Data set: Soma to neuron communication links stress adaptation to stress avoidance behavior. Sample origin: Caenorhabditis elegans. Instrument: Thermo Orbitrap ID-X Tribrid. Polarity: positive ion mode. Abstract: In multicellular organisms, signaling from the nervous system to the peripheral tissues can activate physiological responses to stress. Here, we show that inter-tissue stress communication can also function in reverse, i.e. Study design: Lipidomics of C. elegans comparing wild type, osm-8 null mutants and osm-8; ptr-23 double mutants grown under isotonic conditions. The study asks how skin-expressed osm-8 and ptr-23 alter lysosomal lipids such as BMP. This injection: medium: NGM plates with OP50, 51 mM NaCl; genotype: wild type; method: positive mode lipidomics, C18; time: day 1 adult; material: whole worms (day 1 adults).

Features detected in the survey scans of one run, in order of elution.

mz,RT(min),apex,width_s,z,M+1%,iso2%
823.5683,4.78,2.3e5,11,-,-,-
780.5172,4.80,1.2e6,11,1,41,-
616.0500,4.80,5.9e5,8,3,124,-
782.5332,4.80,4.9e5,15,1,50,-
457.2867,4.80,3.3e5,6,-,-,-
462.2894,4.80,2.7e5,8,-,-,-
798.5280,4.83,1.9e6,14,1,45,-
923.5710,4.83,1.6e6,8,2,111,-
840.5163,4.83,7.0e5,14,1,53,-
676.9333,4.83,4.9e5,8,2,55,-
630.4126,4.83,2.9e5,8,-,-,-
1352.8604,4.83,2.9e5,8,1,78,-
1137.6833,4.83,2.0e5,12,2,86,-
708.9530,4.85,3.8e5,6,2,85,-
820.5107,4.85,3.0e5,11,1,59,-
762.5280,4.85,2.9e5,14,1,49,-
339.1414,4.85,2.6e5,17,-,-,-
506.2958,4.85,1.8e5,137,-,-,-
459.2200,4.85,1.8e5,17,-,-,-
832.5699,4.88,9.2e5,14,1,53,-
592.3597,4.88,7.0e5,8,2,60,-
1183.7130,4.88,6.9e5,8,1,74,61
328.3210,4.88,4.4e5,8,-,-,-
385.1833,4.88,3.7e5,15,-,-,-
830.5164,4.88,3.7e5,23,-,-,-
449.3375,4.88,3.2e5,18,1,45,-
341.1570,4.88,3.0e5,17,-,-,-
425.2146,4.88,2.8e5,14,-,-,-
295.1151,4.88,2.8e5,14,-,-,-
397.1833,4.88,2.5e5,18,-,-,-
357.1520,4.88,2.4e5,12,-,-,-
345.1519,4.88,2.3e5,15,-,-,-
353.1571,4.88,2.3e5,14,-,-,-
381.1884,4.88,2.2e5,21,-,-,-
443.2251,4.88,2.1e5,17,-,-,-
383.1676,4.88,1.9e5,76,-,-,-
455.2252,4.88,1.9e5,21,-,-,-
369.1884,4.88,1.8e5,26,-,-,-
323.1464,4.88,1.8e5,34,-,-,-
521.2907,4.90,8.6e5,8,1,28,60
329.1570,4.90,2.5e5,74,-,-,-
404.2279,4.90,2.3e5,190,-,-,-
450.2697,4.90,2.2e5,287,-,-,-
758.4969,4.90,2.2e5,17,1,45,-
283.1151,4.90,1.9e5,17,-,-,-
399.1989,4.90,1.9e5,24,-,-,-
379.3183,4.93,1.4e6,9,1,19,-
279.3046,4.93,7.7e5,8,1,21,-
552.4024,4.93,6.7e5,8,1,32,-
339.3258,4.93,4.0e5,6,-,-,-
297.3152,4.93,3.4e5,6,-,-,-
357.3363,4.95,8.6e5,6,1,23,-
402.3942,4.95,7.1e5,8,1,26,-
455.3343,4.95,4.0e5,8,-,-,-
400.3785,4.95,3.4e5,6,-,-,-
327.1414,4.95,1.8e5,41,-,-,-
862.5591,4.98,1.5e6,26,1,57,-
295.2995,4.98,9.4e5,8,1,19,-
360.2321,4.98,6.9e5,6,-,-,-
788.5447,4.98,3.4e5,43,-,-,-
355.3207,4.98,3.2e5,8,-,-,-
1087.6755,4.98,2.2e5,14,2,74,-
884.5400,4.98,1.9e5,15,-,-,-
844.5488,5.01,8.3e5,40,1,59,-
284.2948,5.01,7.0e5,8,-,-,-
816.5748,5.01,4.8e5,23,1,49,-
432.3319,5.01,4.5e5,41,1,32,-
774.5278,5.01,4.1e5,35,-,-,-
764.5063,5.01,2.0e5,9,1,42,-
756.5173,5.01,1.9e5,29,1,43,-
480.3448,5.03,1.3e6,6,1,25,-
412.4148,5.03,3.3e5,8,-,-,-
816.5014,5.03,1.8e5,15,-,-,-
800.5439,5.06,9.0e5,30,1,51,-
790.5227,5.06,3.8e5,14,1,43,-
458.3265,5.06,3.0e5,8,-,-,-
529.3444,5.08,2.6e5,6,-,-,-
399.3257,5.11,4.8e5,8,-,-,-
392.2644,5.11,3.4e5,152,-,-,-
510.3553,5.13,2.2e6,8,1,29,-
814.5594,5.13,1.3e6,29,1,49,-
482.3605,5.13,8.9e5,6,1,26,-
789.5476,5.13,2.0e5,43,1,40,-
806.5335,5.16,1.2e6,9,1,49,-
710.4755,5.16,2.5e5,11,1,46,-
378.2486,5.16,2.2e5,108,-,-,-
716.4008,5.18,8.1e5,9,1,45,-
776.5436,5.18,7.2e5,15,1,54,-
618.1589,5.18,2.6e5,8,-,-,-
492.4046,5.18,2.2e5,61,-,-,-
846.5252,5.18,2.1e5,11,-,-,-
744.4322,5.21,7.6e5,9,1,50,-
766.8248,5.21,5.7e5,9,1,45,-
350.2173,5.21,4.5e5,134,-,-,-
575.6215,5.21,4.0e5,6,-,-,-
400.3420,5.21,3.9e5,8,-,-,-
575.8722,5.21,2.6e5,11,-,-,-
757.4271,5.21,2.6e5,9,1,53,-
823.2071,5.21,2.4e5,12,3,124,-
617.9082,5.21,2.1e5,12,-,-,-
617.6574,5.21,1.9e5,12,-,-,-
355.2843,5.23,8.1e5,8,1,32,-
767.4933,5.23,5.3e5,8,-,-,-
1149.7340,5.23,5.2e5,9,2,139,-
404.2642,5.23,4.1e5,196,-,-,-
377.2662,5.23,3.9e5,8,-,-,-
334.2224,5.23,3.7e5,134,-,-,-
868.5695,5.23,3.2e5,18,1,52,-
512.3946,5.23,3.1e5,8,-,-,-
575.3704,5.23,1.8e5,6,1,48,-
864.5738,5.26,4.0e5,49,1,53,-
746.4967,5.26,2.7e5,15,-,-,-
540.4363,5.26,2.7e5,6,-,-,-
772.4909,5.28,4.4e5,11,1,55,-
885.5680,5.28,3.7e5,24,-,-,-
470.4203,5.28,3.1e5,9,-,-,-
406.2799,5.28,1.8e5,135,-,-,-
540.4986,5.31,1.6e6,6,1,35,-
758.5327,5.31,2.9e5,35,1,48,-
748.4909,5.31,2.8e5,12,1,47,-
330.1912,5.31,1.8e5,157,-,-,-
412.3785,5.33,8.8e5,6,-,-,-
368.4250,5.33,3.6e5,14,1,37,-
824.5222,5.36,5.8e5,9,1,53,-
422.2748,5.36,2.4e5,123,-,-,-
819.0243,5.39,2.5e5,8,-,-,-
344.2068,5.39,2.3e5,315,-,-,-
359.3156,5.39,2.3e5,6,-,-,-
766.5016,5.39,1.8e5,11,-,-,-
575.6215,5.41,2.4e5,6,-,-,-
767.8283,5.41,2.3e5,8,-,-,-
575.3705,5.41,1.8e5,6,1,54,-
812.5436,5.44,8.2e5,18,1,55,-
767.1593,5.44,7.3e5,8,-,-,-
794.5330,5.44,5.2e5,9,1,42,-
279.1591,5.46,1.4e6,64,1,18,-
478.3890,5.46,8.1e5,59,1,34,-
588.4470,5.46,7.7e5,9,1,29,-
1065.1602,5.46,7.0e5,8,2,124,-
710.4430,5.46,5.0e5,6,3,110,-
593.4024,5.46,3.6e5,8,1,26,-
616.4779,5.46,2.4e5,6,-,-,-
856.5331,5.46,2.1e5,11,-,-,-
778.5226,5.46,2.1e5,17,1,49,-
357.2999,5.49,2.2e6,8,1,20,-
379.2818,5.49,8.6e5,8,1,27,-
860.5418,5.49,8.4e5,11,-,-,-
402.3577,5.49,6.0e5,8,1,27,-
796.5485,5.49,5.8e5,46,1,49,-
852.5749,5.49,2.0e5,14,1,59,-
261.1486,5.49,1.7e5,53,-,-,-
822.5641,5.51,1.5e6,12,1,48,-
383.3308,5.51,6.0e5,9,1,28,-
820.4896,5.51,4.4e5,9,1,57,-
772.5122,5.51,4.3e5,8,1,47,-
846.5861,5.51,1.9e5,20,1,45,-
786.5068,5.54,1.4e6,9,1,55,14
566.4180,5.54,2.8e5,6,-,-,-
756.5036,5.56,2.5e5,6,-,-,-
802.5592,5.59,2.0e6,17,1,44,-
364.2330,5.59,5.1e5,160,-,-,-
832.5120,5.59,4.2e5,6,-,-,-
416.3733,5.61,2.0e6,9,1,24,-
259.1903,5.61,7.1e5,8,1,13,-
854.5539,5.61,2.7e5,21,1,49,-
458.4204,5.61,2.6e5,9,-,-,-
702.2135,5.61,2.4e5,11,1,50,-
360.2018,5.61,2.3e5,172,-,-,-
642.4647,5.61,2.0e5,6,-,-,-
294.1911,5.61,1.8e5,117,-,-,-
414.3577,5.61,1.8e5,14,-,-,-
798.5282,5.64,1.2e6,12,1,53,-
393.2976,5.64,1.2e6,8,1,23,-
388.3421,5.64,3.7e5,9,-,-,-
819.0242,5.64,2.7e5,11,2,70,-
370.3315,5.64,1.8e5,8,-,-,-
836.5431,5.66,1.1e6,11,1,60,-
408.2591,5.66,4.4e5,161,-,-,-
388.2694,5.66,2.8e5,161,-,-,-
770.4971,5.66,2.4e5,9,-,-,-
446.3112,5.66,1.9e5,154,-,-,-
506.3323,5.66,1.8e5,158,-,-,-
390.2486,5.69,4.9e5,161,-,-,-
733.9495,5.69,3.6e5,9,2,96,-
352.2330,5.69,3.2e5,111,-,-,-
1466.8913,5.69,1.9e5,9,1,87,70
736.4914,5.71,2.8e5,11,1,47,-
462.3061,5.71,2.5e5,140,-,-,-
784.5488,5.74,6.4e5,12,1,49,-
415.3570,5.74,6.3e5,8,1,34,-
796.5124,5.74,4.7e5,11,1,55,-
796.4887,5.74,4.4e5,12,1,50,-
824.5788,5.74,3.8e5,15,1,55,-
460.4149,5.74,3.3e5,8,1,33,-
524.3710,5.77,8.8e5,6,1,39,-
780.5174,5.77,5.4e5,9,1,52,-
778.5017,5.77,2.8e5,9,1,56,-
490.3009,5.77,1.8e5,152,-,-,-
840.5751,5.79,1.3e6,12,1,53,15
338.3418,5.79,5.0e5,9,1,20,-
464.2853,5.79,3.0e5,155,-,-,-
446.2748,5.79,2.5e5,315,-,-,-
418.2799,5.79,2.2e5,164,-,-,-
819.5361,5.79,1.8e5,9,-,-,-
679.5619,5.82,3.8e5,6,-,-,-
478.3010,5.82,2.6e5,143,-,-,-
808.5486,5.84,8.1e5,12,1,48,-
826.5595,5.84,7.7e5,20,1,58,-
518.3762,5.84,6.6e5,8,1,35,-
560.4229,5.84,5.4e5,8,1,39,-
760.5122,5.84,4.3e5,9,1,43,88
434.2747,5.84,2.6e5,163,-,-,-
536.4098,5.84,2.3e5,6,-,-,-
574.4389,5.84,2.2e5,6,-,-,-
480.2802,5.84,1.8e5,128,-,-,-
816.4809,5.87,1.4e6,6,1,50,15
824.5222,5.87,1.4e6,9,1,58,16
473.3179,5.87,1.2e6,8,1,26,-
870.5489,5.87,4.1e5,11,1,56,-
846.5640,5.87,3.6e5,43,-,-,-
426.4305,5.87,2.8e5,6,-,-,-
348.2380,5.87,2.7e5,155,-,-,-
531.3714,5.87,2.6e5,6,-,-,-
462.2697,5.87,2.2e5,169,-,-,-
290.1962,5.87,2.1e5,154,-,-,-
772.5487,5.87,2.0e5,33,-,-,-
804.5746,5.89,3.6e5,18,-,-,-
790.5591,5.89,2.9e5,24,1,73,-
724.4911,5.92,1.5e6,8,1,39,11
430.4254,5.92,2.2e5,6,-,-,-
484.4360,5.94,5.3e5,9,1,28,-
861.5516,5.94,3.9e5,11,3,107,-
646.4161,5.94,2.6e5,12,2,42,-
1291.3233,5.97,2.7e5,9,2,104,-
847.5674,5.97,2.3e5,35,-,-,-
772.4910,5.99,1.7e6,8,1,51,-
834.5043,5.99,1.6e6,8,1,52,14
862.5582,5.99,5.9e5,11,1,41,-
870.5758,5.99,5.1e5,8,1,47,-
774.5646,5.99,2.5e5,12,-,-,-
489.3128,5.99,2.3e5,6,-,-,-
804.4687,6.02,2.0e5,8,1,40,-
410.3991,6.04,6.1e5,6,-,-,-
828.5752,6.04,4.9e5,23,1,51,-
788.5803,6.04,2.1e5,12,1,55,-
476.3291,6.07,7.3e5,8,1,38,-
459.3023,6.07,4.9e5,8,1,26,-
504.3608,6.07,3.4e5,8,1,38,-
787.5675,6.07,1.9e5,35,-,-,-
858.5749,6.09,1.8e6,8,1,62,21
712.4911,6.09,5.5e5,8,1,53,-
801.4760,6.09,2.3e5,11,-,-,-
838.4777,6.09,2.2e5,11,-,-,-
824.5432,6.12,1.3e6,9,1,47,-
784.5126,6.12,4.5e5,8,1,46,-
792.5375,6.12,2.4e5,9,1,50,-
798.5643,6.17,1.2e6,11,1,52,-
760.5484,6.17,6.4e5,9,1,45,-
766.5016,6.17,2.8e5,11,1,41,-
826.5950,6.20,3.5e5,11,1,57,-
1291.3232,6.20,3.3e5,8,2,135,-
810.5644,6.20,3.1e5,38,1,52,-
861.2172,6.20,2.8e5,8,3,150,-
662.4755,6.20,2.5e5,9,-,-,-
748.5121,6.20,2.3e5,15,1,45,-
862.2209,6.20,2.2e5,8,-,-,-
822.5641,6.22,1.6e6,12,1,48,-
580.4337,6.22,2.1e5,8,-,-,-
792.4808,6.22,1.9e5,5,-,-,-
774.5278,6.25,6.3e5,8,1,44,-
818.5905,6.25,6.1e5,17,1,53,-
1206.7494,6.25,5.1e5,6,2,132,-
804.8352,6.25,2.9e5,8,3,151,-
385.1833,6.25,2.5e5,20,-,-,-
604.1293,6.25,2.0e5,9,-,-,-
494.2960,6.25,1.9e5,202,-,-,-
413.2661,6.27,7.5e5,18,-,-,-
824.5219,6.27,6.7e5,9,1,51,-
406.2435,6.27,5.5e5,158,-,-,-
874.5566,6.27,4.6e5,9,1,53,-
442.4254,6.27,4.2e5,9,-,-,-
306.1911,6.27,3.4e5,160,-,-,-
348.2017,6.27,3.2e5,319,-,-,-
319.3359,6.27,2.8e5,8,-,-,-
341.1570,6.27,2.8e5,21,-,-,-
295.1151,6.27,2.5e5,17,-,-,-
397.1832,6.27,2.5e5,17,-,-,-
339.1413,6.27,2.2e5,17,-,-,-
960.1117,6.27,2.2e5,12,2,117,-
353.1569,6.27,2.0e5,17,-,-,-
367.1727,6.27,1.9e5,20,-,-,-
455.2251,6.27,1.9e5,15,-,-,-
399.1990,6.27,1.8e5,17,-,-,-
425.2145,6.27,1.8e5,20,-,-,-
852.5745,6.30,2.2e6,9,1,57,19
383.3308,6.30,1.2e6,8,1,26,-
824.5790,6.30,6.5e5,11,1,55,-
810.5044,6.30,6.3e5,12,1,46,-
419.3495,6.30,4.2e5,8,-,-,-
806.5327,6.30,4.1e5,9,1,51,-
448.2904,6.30,3.7e5,161,-,-,-
438.2697,6.30,2.5e5,21,-,-,-
365.3202,6.30,2.5e5,6,-,-,-
381.1883,6.30,1.8e5,17,-,-,-
834.5637,6.32,9.8e5,8,1,48,-
786.5063,6.32,5.5e5,9,1,57,-
804.5750,6.35,4.2e5,20,1,52,-
308.2948,6.35,2.5e5,6,-,-,-
748.4904,6.37,2.6e5,8,-,-,-
700.4911,6.40,2.9e5,20,1,45,-
730.5021,6.40,2.0e5,8,-,-,-
460.3632,6.42,1.5e6,18,1,28,-
465.3183,6.42,3.9e5,14,1,25,-
488.3945,6.42,3.6e5,14,1,32,-
818.4962,6.42,3.6e5,8,-,-,-
419.3154,6.42,2.8e5,23,1,31,-
345.3363,6.42,2.3e5,6,-,-,-
758.4751,6.45,1.0e6,8,1,53,29
798.5044,6.45,9.3e5,17,1,47,-
842.5900,6.45,5.0e5,9,1,53,-
312.3260,6.45,3.7e5,6,-,-,-
756.5172,6.45,2.5e5,9,-,-,-
812.5431,6.47,4.3e5,9,1,50,-
411.3832,6.47,3.8e5,8,-,-,-
802.5956,6.47,3.7e5,11,1,40,-
538.3866,6.50,5.9e5,6,-,-,-
814.5592,6.50,2.6e5,9,-,-,-
914.6463,6.53,2.6e5,15,-,-,-
846.0134,6.53,2.4e5,14,-,-,-
943.6527,6.53,2.4e5,17,-,-,-
432.7460,6.53,1.8e5,15,-,-,-
838.5582,6.58,1.5e6,8,1,46,-
826.6185,6.58,5.9e5,14,1,62,-
838.5313,6.58,3.0e5,14,-,-,-
826.6751,6.58,2.6e5,14,2,118,-
944.6573,6.58,2.4e5,14,-,-,-
837.5278,6.60,5.4e5,14,2,150,-
913.6414,6.60,4.0e5,15,-,-,-
927.6577,6.60,2.9e5,14,1,63,-
383.3882,6.63,2.2e6,9,1,27,-
826.4708,6.63,1.1e6,12,1,49,-
826.4565,6.63,5.6e5,12,-,-,-
1250.2933,6.63,5.5e5,12,2,139,-
826.6462,6.63,3.3e5,12,-,-,-
826.4142,6.65,2.7e5,9,-,-,-
365.3776,6.65,2.1e5,18,-,-,-
854.5902,6.68,3.8e5,11,1,65,-
776.5432,6.68,3.5e5,17,1,38,-
851.5280,6.68,2.4e5,18,-,-,-
676.4911,6.70,4.8e5,6,1,35,-
810.5634,6.70,3.4e5,14,1,64,-
1341.9566,6.70,3.2e5,5,-,-,-
799.5677,6.70,2.5e5,6,-,-,-
846.5636,6.70,1.9e5,14,-,-,-
794.5335,6.70,1.9e5,11,-,-,-
852.5743,6.73,5.2e5,11,1,63,-
836.5792,6.73,2.7e5,15,-,-,-
419.3156,6.73,1.9e5,14,-,-,-
316.1754,6.73,1.9e5,85,-,-,-
404.2277,6.73,1.8e5,38,-,-,-
786.5642,6.75,1.8e6,9,1,45,11
840.5748,6.75,4.6e5,8,1,48,-
796.5476,6.75,3.3e5,11,1,44,-
360.2381,6.75,2.3e5,20,-,-,-
402.2485,6.75,2.1e5,36,-,-,-
829.5818,6.75,1.8e5,9,-,-,-
822.5638,6.78,1.3e6,11,1,54,-
820.5486,6.78,9.7e5,9,1,57,-
774.5282,6.78,3.1e5,11,1,44,-
302.1961,6.78,2.0e5,33,1,32,-
390.2485,6.80,2.8e5,32,-,-,-
332.2067,6.80,2.2e5,36,-,-,-
408.2590,6.80,2.0e5,24,-,-,-
413.2660,6.80,1.9e5,18,1,33,-
436.3420,6.83,3.2e5,21,-,-,-
748.4883,6.83,2.7e5,5,-,-,-
418.2435,6.83,2.2e5,36,-,-,-
796.5124,6.83,1.9e5,11,-,-,-
776.2323,6.83,1.9e5,11,-,-,-
714.5067,6.85,1.3e6,17,1,45,11
830.5897,6.85,7.4e5,12,1,54,21
834.5039,6.85,4.4e5,11,1,56,-
870.5752,6.85,3.5e5,11,1,62,-
762.5278,6.85,2.4e5,11,1,44,-
448.2904,6.85,2.1e5,18,-,-,-
809.5511,6.85,1.9e5,14,-,-,-
802.5769,6.88,5.4e5,18,-,-,-
774.5048,6.88,3.3e5,12,-,-,-
384.3836,6.88,3.1e5,17,-,-,-
734.4759,6.88,1.8e5,11,-,-,-
836.5195,6.91,9.4e5,9,1,44,-
872.5908,6.91,4.6e5,11,1,62,-
756.5168,6.91,1.8e5,11,-,-,-
800.5797,6.93,4.6e5,17,-,-,-
842.5904,6.93,4.3e5,11,1,44,-
744.5177,6.93,2.2e5,15,1,53,-
348.2016,6.93,2.0e5,40,-,-,-
446.3627,6.96,4.8e5,8,1,23,-
762.5640,6.96,1.9e5,18,-,-,-
778.5591,6.98,2.4e5,8,-,-,-
